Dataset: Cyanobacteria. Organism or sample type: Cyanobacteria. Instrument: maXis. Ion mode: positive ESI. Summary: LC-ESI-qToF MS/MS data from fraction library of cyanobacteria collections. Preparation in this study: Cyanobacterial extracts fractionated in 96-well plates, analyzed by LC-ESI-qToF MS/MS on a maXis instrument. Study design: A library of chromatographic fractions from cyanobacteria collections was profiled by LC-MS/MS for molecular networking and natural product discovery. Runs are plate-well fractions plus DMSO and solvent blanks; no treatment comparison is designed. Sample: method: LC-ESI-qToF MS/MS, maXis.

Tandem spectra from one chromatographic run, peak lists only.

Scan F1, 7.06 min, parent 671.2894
       m/z  rel. int.
=====================
  321.2423       1558
  374.2660      10000
  375.2720       2035
  376.2792        578
  466.2367        724
  483.2030        543
  521.2191        568
  568.2744        548
  584.2686        764
  593.2426        558

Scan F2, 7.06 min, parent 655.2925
       m/z  rel. int.
=====================
  306.1455       2273
  439.2103       3265
  440.2176       2245
  503.2174       3206
  521.2223       3177
  568.2672       2624
  577.2427      10000
  578.2402       5423
  606.2366       2913
  609.2623       2507

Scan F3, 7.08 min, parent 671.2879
       m/z  rel. int.
=====================
  374.2654      10000
  375.2679       1824
  425.1951        580
  440.2135        608
  483.2077        746
  510.1934        649
  521.2117        746
  567.2571       1036
  584.2634        603
  653.2568        640

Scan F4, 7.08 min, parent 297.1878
       m/z  rel. int.
=====================
  129.0708       8130
  154.1060       6264
  173.1458       6667
  190.1704       6000
  217.0860       6931
  217.1879       6667
  236.2195       6398
  251.2018      10000
  257.2461       5866
  295.2256       9602

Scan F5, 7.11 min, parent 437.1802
       m/z  rel. int.
=====================
  138.0430       6712
  194.1082       6850
  278.1104      10000
  279.1046       9863
  294.2817       6850
  366.2249       9184
  369.8085       8223
  394.1849       6850
  417.2006       8634
  417.3251       8085

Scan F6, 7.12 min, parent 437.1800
       m/z  rel. int.
=====================
  206.1009      10000
  208.1279       6989
  257.1049       6747
  261.1432       6747
  292.2646       7107
  313.1293       6747
  326.1895       6866
  377.8821       7349
  418.7200       6866
  426.7040       6747

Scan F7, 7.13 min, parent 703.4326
       m/z  rel. int.
=====================
  246.1287       5102
  248.1428       6122
  249.1432       5102
  263.1603       9289
  278.1053      10000
  279.1028       4490
  280.1124       6379
  363.2535       5102
  417.2118       8117
  418.2030       4592

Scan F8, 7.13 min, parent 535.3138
       m/z  rel. int.
=====================
   60.0838        864
  248.1458      10000
  249.1490       2422
  279.1344        723
  280.1260       1077
  281.1498        723
  323.2607        723
  433.1946       2267
  532.2982       1190
  533.1959        723

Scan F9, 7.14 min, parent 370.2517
       m/z  rel. int.
=====================
  135.1169        956
  146.0733       1085
  202.0652       1012
  254.1144       1159
  295.2037        956
  309.1989       1287
  322.1845       1250
  341.1682       1122
  350.2111       1507
  368.2238      10000

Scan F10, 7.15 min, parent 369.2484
       m/z  rel. int.
=====================
  131.0854       4219
  150.1453       4372
  198.1252       4295
  226.1268      10000
  251.2244       5153
  284.2895       4372
  322.2012       7186
  336.3162       4372
  363.1600       4295
  367.2167       7343

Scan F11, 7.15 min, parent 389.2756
       m/z  rel. int.
=====================
  144.0866       3889
  149.0222       4206
  171.1303       4286
  189.1644       4443
  216.1087       4920
  219.1179       4126
  243.0991       5157
  311.2518       3889
  352.2843       4046
  387.2547      10000

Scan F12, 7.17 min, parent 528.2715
       m/z  rel. int.
=====================
  159.0745       5472
  200.1747       3985
  205.1230      10000
  206.1224       5607
  215.1108       4325
  341.9547       4255
  360.1771       4255
  396.7202       4120
  450.1964       5067
  526.2985       3917
